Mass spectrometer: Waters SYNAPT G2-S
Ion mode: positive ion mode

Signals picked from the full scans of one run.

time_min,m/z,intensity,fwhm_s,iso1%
2.17,209.979,1.8e2,8,-
2.17,166.958,1.7e2,4,-
2.17,255.876,1.3e2,6,-
2.19,241.882,3.9e2,11,-
2.19,103.956,1.0e2,10,-
2.20,176.985,1.9e2,6,-
2.20,118.085,1.5e2,8,-
2.20,140.961,1.3e2,12,-
2.20,269.912,1.1e2,7,-
2.20,152.056,9.4e1,9,-
2.20,133.928,8.1e1,20,-
2.20,179.062,7.1e1,10,-
2.21,413.264,1.6e2,18,-
2.21,193.905,1.4e2,12,-
2.21,392.810,1.3e2,5,-
2.21,89.940,9.1e1,28,-
2.21,98.974,8.1e1,6,-
2.21,194.908,7.7e1,5,-
2.21,120.010,7.0e1,5,-
2.23,184.992,2.5e2,10,-
2.23,92.966,2.0e2,8,-
2.23,175.921,2.0e2,5,-
2.23,144.982,1.7e2,10,-
2.23,250.953,1.2e2,10,-
2.23,170.096,1.2e2,12,-
2.23,218.865,1.1e2,4,-
2.23,168.955,9.3e1,10,-
2.24,114.970,2.4e2,17,-
2.24,138.967,1.6e2,7,-
2.24,105.033,1.5e2,19,-
2.24,173.930,1.1e2,8,-
2.26,301.073,2.1e2,8,-
2.27,136.931,4.3e2,29,-
2.27,183.114,3.2e2,7,-
2.27,301.076,2.1e2,8,-
2.27,307.858,1.7e2,7,-
2.27,163.039,1.5e2,34,-
2.27,126.987,1.3e2,28,-
2.27,309.935,8.7e1,5,-
2.29,158.972,1.7e2,7,-
2.29,262.857,1.6e2,13,-
2.29,250.898,1.1e2,11,-
2.30,194.117,3.9e2,8,-
2.30,98.969,2.6e2,7,-
2.30,171.149,2.4e2,12,-
2.30,122.060,1.4e2,13,-
2.30,200.145,1.3e2,7,-
2.30,101.940,9.5e1,9,-
2.34,141.982,3.0e2,8,-
2.34,156.889,1.5e2,5,-
2.34,101.964,1.5e2,16,-
2.34,173.869,9.9e1,10,-
2.34,155.973,9.6e1,9,-
2.34,110.008,8.9e1,12,-
2.35,268.908,3.0e2,27,-
2.35,138.972,2.2e2,7,-
2.35,141.004,2.1e2,7,-
2.35,136.921,1.4e2,13,-
2.35,413.272,1.1e2,9,-
2.35,138.962,8.1e1,7,-
2.36,149.023,2.5e2,9,-
2.36,223.906,2.2e2,9,-
2.36,218.867,2.1e2,12,-
2.36,166.957,1.8e2,11,-
2.36,130.008,1.3e2,15,-
2.36,167.917,1.2e2,5,-
2.36,90.977,9.6e1,6,-
2.36,429.238,9.6e1,9,-
2.38,195.912,4.4e2,31,-
2.38,189.935,1.6e2,12,-
2.38,318.790,1.0e2,6,-
2.39,120.010,1.7e2,8,-
2.39,207.984,1.2e2,6,-
2.41,137.964,4.0e2,4,-
2.41,192.949,2.6e2,8,-
2.42,143.959,1.7e2,19,-
2.42,183.110,1.4e2,10,-
2.42,88.982,1.1e2,12,-
2.44,111.968,3.0e2,12,-
2.44,100.932,2.8e2,5,-
2.44,173.078,2.4e2,20,-
2.44,172.976,1.6e2,8,-
2.44,161.013,1.3e2,13,-
2.44,112.968,1.0e2,15,-
2.44,117.934,9.5e1,11,-
2.45,98.974,1.9e2,4,-
2.45,191.143,1.3e2,7,-
2.45,210.932,1.2e2,9,-
2.45,185.892,1.1e2,8,-
2.45,201.864,9.7e1,15,-
2.45,92.967,8.7e1,8,-
2.47,156.041,3.7e2,9,-
2.47,99.969,3.4e2,4,-
2.47,142.959,2.3e2,10,-
2.47,199.181,1.7e2,10,-
2.48,428.036,1.2e2,13,-
2.50,222.959,1.1e2,9,-
2.50,98.968,1.0e2,10,-
2.50,194.937,1.0e2,20,-
2.50,140.966,3.1e2,11,-
